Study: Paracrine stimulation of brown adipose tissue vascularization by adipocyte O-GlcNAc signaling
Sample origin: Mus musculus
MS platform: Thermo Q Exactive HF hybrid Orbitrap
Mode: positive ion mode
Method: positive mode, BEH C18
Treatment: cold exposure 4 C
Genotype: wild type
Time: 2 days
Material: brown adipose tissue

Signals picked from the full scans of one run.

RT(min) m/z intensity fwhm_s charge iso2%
11.92 634.5408 1.3e6 4 1 8
11.92 130.1592 8.2e5 190 - -
11.92 744.5910 6.1e5 5 1 -
11.92 386.7620 5.1e5 3 2 -
11.92 756.5511 4.3e5 3 1 -
11.93 150.1127 4.9e6 5 - -
11.93 128.0707 3.8e5 2 - -
11.95 415.7542 1.4e6 5 2 -
11.95 814.5365 4.8e5 5 1 -
11.96 101.0085 4.7e6 50 - -
11.96 207.1593 4.3e6 64 - -
11.96 792.5539 2.3e6 4 1 12
11.96 423.7402 3.7e5 5 2 -
11.96 423.2419 3.4e5 4 - -
11.97 133.0348 4.4e6 36 - -
11.97 134.9966 1.5e6 6 - -
11.98 782.5670 1.7e6 5 1 11
12.00 399.7697 2.6e6 4 2 -
12.00 407.7559 6.5e5 5 2 -
12.00 407.2575 4.3e5 4 - -
12.00 391.7810 4.1e5 5 2 -
12.04 424.7777 2.0e6 4 2 -
12.04 832.5835 1.3e6 5 1 11
12.04 432.7638 5.1e5 4 2 -
12.04 416.7889 3.2e5 4 2 -
12.05 810.6011 4.5e6 5 1 14
12.10 150.1127 5.0e6 4 - -
12.10 161.0123 4.6e6 2 - -
12.10 158.0966 5.0e5 195 - -
12.10 411.7401 4.3e5 4 2 -
12.11 134.1177 4.8e6 5 - -
12.11 141.9588 4.2e6 10 - -
12.11 768.5536 2.1e6 4 1 13
12.11 403.7541 1.6e6 4 2 -
12.11 790.5357 5.1e5 4 1 -
12.11 128.0707 3.8e5 5 - -
12.11 411.2419 3.3e5 3 - -
12.12 133.0348 3.9e6 5 - -
12.12 127.0732 3.7e5 160 - -
12.15 87.3986 7.6e5 6 - -
12.15 808.5830 3.0e6 8 1 12
12.16 420.7637 1.6e6 6 2 -
12.16 797.5917 5.0e5 5 2 -
12.16 87.5101 3.8e5 5 - -
12.17 404.7888 1.3e6 6 2 -
12.17 420.2654 1.0e6 6 - -
12.17 87.3995 4.1e5 3 - -
12.18 805.5747 7.6e5 5 2 -
12.23 207.1593 3.9e6 7 - -
12.24 131.9616 4.7e6 6 - -
12.25 744.5544 1.5e6 5 1 12
12.25 391.7541 1.0e6 4 2 -
12.25 766.5355 3.9e5 4 1 -
12.27 128.0706 3.2e5 2 - -
12.30 228.1960 1.2e6 24 - -
12.30 183.1359 3.9e5 29 - -
12.31 134.9966 1.5e6 20 - -
12.31 279.1016 1.4e6 39 - -
12.31 338.3417 1.4e6 23 1 -
12.31 347.1253 1.2e6 31 1 -
12.31 172.1334 1.0e6 23 - -
12.31 141.0313 6.7e5 170 - -
12.32 173.0787 9.7e5 32 - -
12.34 115.0368 1.0e6 23 - -
12.34 278.2454 4.2e5 21 - -
12.35 172.0946 3.1e6 21 - -
12.35 304.2610 1.8e6 25 1 -
12.35 301.1410 1.2e6 30 - -
12.35 88.0758 1.2e6 15 - -
12.35 360.3237 9.1e5 24 1 -
12.35 145.0473 8.1e5 18 - -
12.35 296.2195 4.8e5 28 - -
12.35 158.1542 3.2e5 176 - -
12.37 352.2458 6.0e5 21 - -
12.38 125.9864 9.6e5 19 - -
12.39 131.9616 5.2e6 12 - -
12.39 282.2791 4.0e6 24 1 -
12.39 256.2636 1.0e6 24 - -
12.39 116.1072 7.1e5 166 - -
12.39 102.0915 4.9e5 171 - -
12.39 408.3085 3.4e5 21 - -
12.40 185.1151 1.5e6 33 1 -
12.41 812.6168 1.2e6 5 1 19
12.41 834.5991 3.5e5 5 1 -
12.42 610.5405 1.4e6 5 1 9
12.42 425.7855 6.9e5 5 2 -
12.42 313.2737 4.3e5 5 1 -
12.42 631.4703 4.1e5 5 1 -
12.42 129.0524 8.0e5 171 - -
12.42 316.2340 5.3e5 5 2 -
12.42 141.0888 4.9e5 168 - -
12.43 615.4959 3.1e6 5 1 10
12.43 74.0965 3.5e5 172 - -
12.45 199.1308 3.5e5 30 - -
12.47 210.1103 3.2e5 20 - -
12.48 151.1160 4.7e5 23 - -
12.48 215.1256 3.3e5 32 - -
12.50 242.2116 5.5e5 24 1 -
12.51 641.5117 5.1e6 5 1 8
12.51 636.5564 2.4e6 5 1 9
